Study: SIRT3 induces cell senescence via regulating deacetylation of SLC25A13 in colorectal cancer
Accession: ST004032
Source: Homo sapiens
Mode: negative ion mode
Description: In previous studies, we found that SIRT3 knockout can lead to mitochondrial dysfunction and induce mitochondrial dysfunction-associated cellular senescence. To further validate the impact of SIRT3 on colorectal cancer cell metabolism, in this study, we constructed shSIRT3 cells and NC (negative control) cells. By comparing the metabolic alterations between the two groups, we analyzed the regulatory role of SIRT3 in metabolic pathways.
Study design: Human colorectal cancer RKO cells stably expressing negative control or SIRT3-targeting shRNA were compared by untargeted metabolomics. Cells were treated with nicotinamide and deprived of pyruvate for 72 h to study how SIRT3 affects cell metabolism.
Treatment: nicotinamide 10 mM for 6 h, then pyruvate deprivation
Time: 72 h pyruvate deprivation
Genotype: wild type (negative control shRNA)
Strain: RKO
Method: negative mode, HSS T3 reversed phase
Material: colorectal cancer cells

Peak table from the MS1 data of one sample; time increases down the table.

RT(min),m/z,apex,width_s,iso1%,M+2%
2.17,164.010,1.8e5,10,-,-
2.17,189.930,1.8e5,27,-,-
2.17,325.069,1.7e5,13,-,-
2.17,439.094,1.5e5,13,-,-
2.19,115.002,1.2e6,8,-,-
2.19,123.944,2.6e5,27,-,-
2.19,187.872,1.9e5,19,-,-
2.21,225.896,8.4e5,30,-,-
2.21,213.888,5.6e5,22,-,-
2.21,217.864,5.1e5,25,-,-
2.21,404.129,4.6e5,11,-,-
2.21,726.029,3.6e5,30,-,-
2.21,360.070,2.7e5,10,-,-
2.21,189.856,2.3e5,21,-,-
2.21,94.923,2.0e5,15,-,-
2.21,221.901,1.9e5,10,-,-
2.21,199.898,1.8e5,13,-,-
2.21,180.971,1.6e5,8,-,-
2.22,205.838,1.2e6,20,-,-
2.22,207.835,1.1e6,19,-,-
2.22,102.018,5.6e5,347,-,-
2.22,209.832,4.4e5,15,-,-
2.22,133.049,4.3e5,15,-,-
2.22,193.814,4.0e5,10,-,-
2.22,129.974,3.5e5,48,-,-
2.22,187.859,3.1e5,29,-,-
2.22,83.023,2.0e5,22,-,-
2.24,117.017,2.0e6,86,-,-
2.24,121.028,1.6e6,77,-,-
2.24,162.837,1.1e6,25,-,-
2.24,131.033,1.0e6,143,-,-
2.24,201.800,8.6e5,12,-,-
2.24,158.080,7.6e5,137,-,-
2.24,115.038,6.4e5,216,-,-
2.24,215.885,4.0e5,19,-,-
2.24,222.828,3.7e5,22,-,-
2.24,157.861,3.5e5,30,-,-
2.24,224.825,3.0e5,21,-,-
2.24,227.893,2.9e5,23,-,-
2.24,156.028,2.6e5,37,-,-
2.24,154.926,2.3e5,26,-,-
2.24,697.965,1.7e5,12,-,-
2.24,201.112,1.6e5,7,-,-
2.25,115.002,2.0e6,4,-,-
2.25,92.023,1.8e6,5,-,-
2.25,134.045,1.8e6,17,-,-
2.25,215.867,6.8e5,24,-,-
2.25,422.086,5.7e5,49,-,-
2.25,696.041,3.8e5,27,-,-
2.25,289.103,2.7e5,21,-,-
2.25,159.858,2.4e5,20,-,-
2.25,124.889,1.7e5,14,-,-
2.25,362.874,1.6e5,22,-,-
2.27,78.957,2.1e6,35,-,-
2.27,90.026,1.8e6,10,-,-
2.27,192.927,3.0e5,36,-,-
2.27,404.013,3.0e5,13,-,-
2.27,233.929,2.5e5,32,-,-
2.27,348.059,2.2e5,16,-,-
2.29,164.834,4.1e5,23,-,-
2.29,257.818,2.9e5,23,-,-
2.29,444.031,2.3e5,13,-,-
2.29,92.926,2.3e5,24,-,-
2.29,180.898,2.0e5,21,-,-
2.29,125.871,1.6e5,7,-,-
2.30,146.964,9.3e5,25,-,-
2.30,241.891,3.1e5,22,-,-
2.30,548.094,2.9e5,21,-,-
2.30,146.937,2.4e5,15,-,-
2.30,224.920,1.9e5,15,-,-
2.32,160.840,1.2e6,36,-,-
2.32,414.041,5.1e5,14,-,-
2.32,181.945,1.9e5,15,-,-
2.34,135.023,7.9e5,5,-,-
2.34,606.021,4.8e5,5,-,-
2.34,200.964,4.1e5,29,-,-
2.34,156.974,2.8e5,7,-,-
2.34,436.049,2.4e5,12,-,-
2.35,217.081,9.7e5,12,-,-
2.35,518.083,6.1e5,29,-,-
2.35,378.096,2.2e5,8,-,-
2.35,696.959,1.9e5,12,-,-
2.37,232.081,9.0e5,29,13,-
2.37,96.836,5.2e5,6,-,-
2.37,122.892,4.8e5,32,-,-
2.37,347.940,3.5e5,30,-,-
2.37,255.821,3.2e5,24,-,-
2.37,260.976,2.2e5,18,-,-
2.39,111.007,4.4e5,13,-,-
2.39,686.012,2.8e5,18,-,-
2.39,713.031,1.8e5,18,-,-
2.39,425.001,1.7e5,8,-,-
2.39,169.049,1.6e5,7,-,-
2.40,136.026,2.1e6,11,-,-
2.40,220.007,3.8e5,25,-,-
2.40,254.989,3.2e5,17,-,-
2.40,214.047,2.2e5,21,-,-
2.40,152.033,1.8e5,22,-,-
2.40,393.945,1.7e5,15,-,-
2.42,289.935,2.5e5,11,-,-
2.42,748.010,2.0e5,4,-,-
2.43,119.945,4.2e5,32,-,-
2.43,194.985,1.7e5,16,-,-
2.43,236.928,1.7e5,10,-,-
2.43,606.550,1.7e5,18,-,-
2.43,702.051,1.6e5,10,-,-
2.45,116.927,1.4e6,43,-,-
2.45,295.871,3.0e5,20,-,-
2.45,650.516,2.2e5,46,61,-
2.45,178.976,1.8e5,22,-,-
2.45,129.030,1.8e5,10,-,-
2.47,101.022,1.8e6,4,-,-
2.47,192.988,5.7e5,29,-,-
2.47,286.880,2.4e5,18,-,-
2.47,224.920,1.8e5,12,-,-
2.47,295.069,1.6e5,14,-,-
2.48,225.061,8.5e5,34,-,-
2.48,167.019,6.6e5,23,-,-
2.48,298.904,3.6e5,17,-,-
2.48,209.065,2.3e5,5,-,-
2.48,696.071,1.8e5,6,-,-
2.48,113.059,1.6e5,7,-,-
2.50,633.532,4.1e5,60,-,-
2.50,284.956,2.0e5,9,-,-
2.50,222.062,1.7e5,13,-,-
2.50,430.976,1.6e5,4,-,-
2.52,96.958,2.1e6,13,-,-
2.52,142.049,8.6e5,38,-,-
2.52,271.005,6.2e5,30,-,-
2.52,315.929,3.2e5,17,-,-
2.52,300.901,2.6e5,15,-,-
2.53,127.013,1.6e6,16,4,-
2.53,129.017,1.1e6,32,-,-
2.53,418.102,3.8e5,7,-,-
2.53,89.026,3.6e5,6,-,-
2.53,275.026,3.0e5,11,-,-
2.53,252.915,2.8e5,29,-,-
2.53,150.016,2.3e5,13,-,-
2.53,280.960,2.1e5,9,-,-
2.53,84.949,1.8e5,16,-,-
2.55,134.021,5.0e5,21,-,-
2.55,321.963,4.0e5,18,-,-
2.55,236.955,3.4e5,12,-,-
2.55,124.013,3.2e5,19,-,-
2.55,136.038,2.8e5,52,-,-
2.55,372.994,1.9e5,16,-,-
2.55,218.991,1.7e5,13,-,-
2.55,289.947,1.5e5,9,-,-
2.57,135.025,2.1e6,21,-,-
2.57,151.024,9.3e5,22,-,-
2.57,286.055,8.8e5,13,-,-
2.57,252.899,5.2e5,16,-,-
2.57,644.027,4.7e5,71,-,-
2.57,630.058,4.5e5,75,-,-
2.57,383.938,3.7e5,11,-,-
2.57,135.021,3.3e5,15,-,-
2.57,695.966,2.8e5,61,-,-
2.57,660.987,2.7e5,71,-,-
2.57,345.964,2.5e5,9,-,-
2.57,319.992,2.1e5,8,-,-
2.57,270.910,1.7e5,14,-,-
2.57,344.013,1.6e5,11,-,-
2.57,730.936,1.6e5,6,-,-
2.58,181.035,1.8e6,22,-,-
2.58,279.952,1.6e6,26,-,-
2.58,185.992,1.3e6,20,-,-
2.58,234.955,1.1e6,22,-,-
2.58,135.080,8.4e5,21,-,-
2.58,381.941,6.2e5,8,-,-
2.58,244.045,5.0e5,8,-,-
2.58,187.989,4.7e5,15,-,-
2.58,456.073,4.5e5,28,-,-
2.58,262.928,3.6e5,19,-,-
2.58,185.030,3.2e5,15,-,-
2.58,268.962,3.2e5,12,-,-
2.58,634.533,2.4e5,7,-,-
2.58,305.098,2.1e5,12,-,-
2.58,226.926,2.1e5,19,-,-
2.58,315.894,1.9e5,6,-,-
2.58,108.018,1.8e5,9,-,-
2.58,126.018,1.7e5,7,-,-
2.58,217.930,1.7e5,14,-,-
2.58,112.050,1.7e5,8,-,-
2.58,798.030,1.6e5,13,-,-
2.60,292.870,9.5e5,32,-,-
2.60,705.997,4.1e5,58,-,-
2.60,266.027,3.9e5,8,-,-
2.60,254.896,3.9e5,15,-,-
2.60,354.042,2.9e5,23,-,-
2.60,164.010,2.9e5,15,-,-
2.60,309.988,2.6e5,9,-,-
2.60,144.028,2.4e5,8,-,-
2.60,316.984,1.8e5,13,-,-
2.60,273.964,1.6e5,7,-,-
2.62,279.058,1.6e6,11,11,-
2.62,632.527,1.5e6,17,-,-
2.62,213.011,1.1e6,20,-,-
2.62,325.958,1.1e6,26,-,-
2.62,318.075,9.8e5,24,-,-
2.62,272.956,9.0e5,18,-,-
2.62,198.025,8.7e5,22,-,-
2.62,226.011,7.2e5,16,-,-
2.62,233.007,6.7e5,26,-,-
2.62,764.092,6.2e5,7,-,-
2.62,275.958,5.6e5,23,-,-
2.62,694.960,5.5e5,76,-,-
2.62,231.097,5.2e5,14,-,-
2.62,257.077,5.0e5,10,-,-
2.62,227.959,4.3e5,15,-,-
2.62,247.993,3.9e5,17,-,-
2.62,282.961,3.4e5,19,-,-
2.62,362.989,3.4e5,11,-,-
2.62,293.051,3.2e5,20,-,-
2.62,129.030,3.1e5,9,-,-
2.62,628.555,3.0e5,13,-,-
2.62,297.868,2.7e5,25,-,-
2.62,551.134,2.5e5,9,-,-
2.62,265.070,2.0e5,9,-,-
2.62,947.559,1.9e5,7,-,-
2.62,257.992,1.9e5,6,-,-
2.62,197.030,1.7e5,18,-,-
2.62,264.925,1.7e5,8,-,-
2.62,708.038,1.6e5,7,-,-
2.63,251.041,1.0e6,11,-,-
2.63,284.925,5.0e5,21,-,-
2.63,251.957,4.3e5,23,-,-
2.63,244.961,2.6e5,10,-,-
2.63,681.515,2.2e5,16,-,-
2.63,267.064,2.2e5,15,-,-
2.65,289.066,7.1e5,12,-,-
2.65,286.922,3.0e5,11,-,-
2.65,656.988,3.0e5,25,-,-
2.65,146.023,2.6e5,47,-,-
2.65,127.038,1.9e5,195,-,-
2.65,297.963,1.9e5,8,-,-
2.65,645.031,1.6e5,7,-,-
2.67,629.056,1.4e6,77,-,-
2.67,96.836,6.1e5,11,-,-
2.67,182.989,4.2e5,11,-,-
2.67,166.049,3.4e5,16,-,-
2.67,269.924,3.0e5,28,-,-
2.67,96.018,2.1e5,14,-,-
2.67,204.050,1.9e5,10,-,-
2.67,149.007,1.9e5,3,-,-
2.67,224.926,1.7e5,27,-,-
2.67,271.056,1.6e5,9,-,-
2.68,116.927,1.2e6,12,-,-
2.68,565.045,6.5e5,67,-,-
2.68,310.101,3.0e5,7,-,-
2.68,246.016,2.0e5,12,-,-
2.68,605.596,1.9e5,8,-,-
2.68,199.980,1.8e5,10,-,-
2.68,319.113,1.8e5,13,-,-
2.68,172.961,1.7e5,10,-,-
2.70,275.844,5.3e5,7,-,-
2.70,277.841,5.0e5,10,-,-
2.70,212.979,1.7e5,5,-,-
2.70,319.078,1.6e5,8,-,-
2.70,279.838,1.6e5,5,-,-
2.71,205.838,7.2e5,8,-,-
2.71,726.970,3.1e5,12,-,-
2.71,224.920,2.2e5,13,-,-
2.71,300.119,2.0e5,18,-,-
2.73,134.045,1.7e6,21,-,-
2.73,121.028,1.6e6,27,-,-
2.73,96.958,1.4e6,6,-,-
2.73,168.065,6.8e5,11,-,-
2.73,707.998,2.1e5,9,-,-
2.73,180.898,1.6e5,10,-,-
2.75,101.022,2.0e6,27,-,-
2.75,201.800,4.8e5,11,-,-
2.75,119.033,3.9e5,70,-,-
2.75,224.825,3.6e5,11,-,-
2.75,222.828,3.2e5,10,-,-
2.75,193.814,2.4e5,8,-,-
2.75,209.832,2.2e5,10,-,-
2.76,78.957,1.4e6,24,-,-
2.76,187.859,3.7e5,26,-,-
2.76,384.031,3.3e5,17,-,-
2.76,227.893,2.1e5,15,-,-
2.76,157.010,1.8e5,13,-,-
2.78,363.053,1.3e6,20,17,-
2.78,279.857,4.3e5,12,-,-
2.78,154.060,2.2e5,10,-,-
2.78,969.128,2.0e5,15,-,-
2.78,420.008,1.6e5,11,-,-
2.80,277.860,4.0e5,13,-,-
2.81,241.883,3.4e5,19,-,-
2.81,243.880,2.4e5,19,-,-
2.81,447.026,1.9e5,11,-,-
2.83,96.958,1.3e6,7,-,-
2.83,233.945,3.1e5,21,-,-
2.83,93.033,1.7e5,7,-,-
2.85,307.032,9.6e5,33,-,-
2.85,164.056,2.9e5,11,-,-
2.85,347.108,2.2e5,12,-,-
2.85,290.928,2.2e5,11,-,-
2.85,206.987,1.9e5,20,-,-
2.85,292.925,1.9e5,18,-,-
2.85,606.557,1.7e5,10,-,-
2.85,117.013,1.7e5,5,-,-
2.86,302.098,5.8e5,19,8,-
2.86,251.912,2.9e5,22,-,-
2.86,296.079,2.6e5,20,-,-
2.86,189.856,2.2e5,33,-,-
2.86,350.108,1.5e5,14,-,-
2.88,91.002,1.1e6,40,-,-
2.88,123.007,5.2e5,199,-,-
2.90,605.586,1.9e5,28,-,-
2.91,364.081,1.1e6,14,13,-
2.91,347.038,8.0e5,27,-,-
2.93,121.028,1.6e6,18,-,-
2.93,134.045,1.6e6,10,-,-
2.93,127.013,1.5e6,34,-,-
2.93,130.085,8.4e5,10,-,-
2.93,174.976,4.3e5,21,-,-
2.93,96.836,3.2e5,6,-,-
2.96,301.024,2.6e5,16,-,-
2.96,691.050,2.3e5,40,-,-
2.98,96.958,1.3e6,25,-,-
2.98,257.027,9.4e5,16,16,-
2.98,142.049,8.4e5,6,-,-
2.98,236.977,2.3e5,21,-,-
2.98,337.001,2.0e5,19,-,-
3.00,99.007,1.1e6,6,-,-
3.00,347.029,4.2e5,19,20,-
3.00,257.946,3.8e5,19,-,-
3.00,217.118,2.6e5,9,-,-
3.00,302.032,2.1e5,10,-,-
3.00,176.973,1.9e5,20,-,-
3.01,261.940,7.3e5,19,-,-
3.01,200.970,1.8e5,13,-,-
3.03,185.005,9.1e5,20,-,-
3.03,201.995,7.4e5,21,-,-
3.03,634.032,4.9e5,58,-,-
3.03,604.054,3.9e5,48,-,-
3.03,287.956,3.6e5,17,-,-
3.03,96.836,3.2e5,5,-,-
3.03,206.914,2.2e5,21,-,-
3.03,304.032,2.1e5,21,-,-
3.05,130.049,1.2e6,8,-,-
3.05,216.943,4.6e5,21,-,-
3.05,214.995,2.8e5,18,-,-
3.05,117.013,2.4e5,4,-,-
3.05,456.575,1.9e5,10,-,-
3.08,432.118,2.4e5,15,-,-
3.10,606.021,6.7e5,67,-,-
3.10,137.022,6.5e5,157,-,-
3.10,88.038,4.5e5,6,-,-
3.10,700.994,2.2e5,56,-,-
3.11,698.074,1.0e6,18,52,-
3.11,633.030,9.9e5,63,-,-
3.11,144.065,7.5e5,224,-,-
3.11,361.088,4.1e5,10,-,-
3.11,640.076,3.5e5,58,-,-
3.11,151.519,3.1e5,74,-,-
3.11,468.127,2.8e5,17,-,-
3.11,690.022,2.7e5,48,-,-
3.11,190.070,1.7e5,16,-,-
3.13,78.957,1.1e6,4,-,-
3.13,656.071,8.0e5,56,-,-
3.13,231.097,4.9e5,11,-,-
3.13,655.063,3.9e5,61,-,-
3.13,622.066,3.8e5,51,-,-
3.13,625.045,3.5e5,19,-,-
3.13,936.068,2.6e5,23,90,-
3.13,654.057,2.0e5,15,-,-
3.13,535.034,1.8e5,7,-,-
3.15,147.028,9.9e5,14,-,-
3.15,142.049,8.2e5,14,-,-
3.15,659.986,8.0e5,90,-,-
3.15,321.014,6.5e5,24,-,-
3.15,791.084,3.0e5,23,-,-
3.15,634.533,2.5e5,17,-,-
3.15,606.566,1.6e5,12,-,-
3.16,95.023,3.7e5,192,-,-
3.16,411.084,1.8e5,7,-,-
3.18,438.117,6.8e5,39,19,-
3.18,275.009,6.3e5,35,-,-
3.18,173.007,1.9e5,26,-,-
3.18,422.122,1.7e5,31,-,-
3.20,276.016,8.9e5,24,12,41
3.20,606.032,5.7e5,10,-,-
3.20,317.019,5.0e5,16,20,-
3.20,402.993,2.7e5,58,-,-
3.20,793.085,2.7e5,31,35,43
3.20,635.031,2.3e5,28,-,-
3.20,247.092,2.3e5,12,-,-
3.20,365.101,2.2e5,12,-,-
3.20,89.019,2.1e5,7,-,-
3.20,265.988,1.9e5,19,-,-
3.20,131.089,1.6e5,22,-,-
3.21,147.028,1.2e6,4,4,-
3.21,363.106,5.4e5,14,-,-
3.21,790.077,4.4e5,23,-,-
3.21,605.591,2.1e5,15,-,-
3.21,407.106,1.9e5,13,-,-
3.23,360.097,4.7e5,15,-,-
3.23,491.192,2.7e5,12,-,-
3.23,248.920,2.5e5,38,-,-
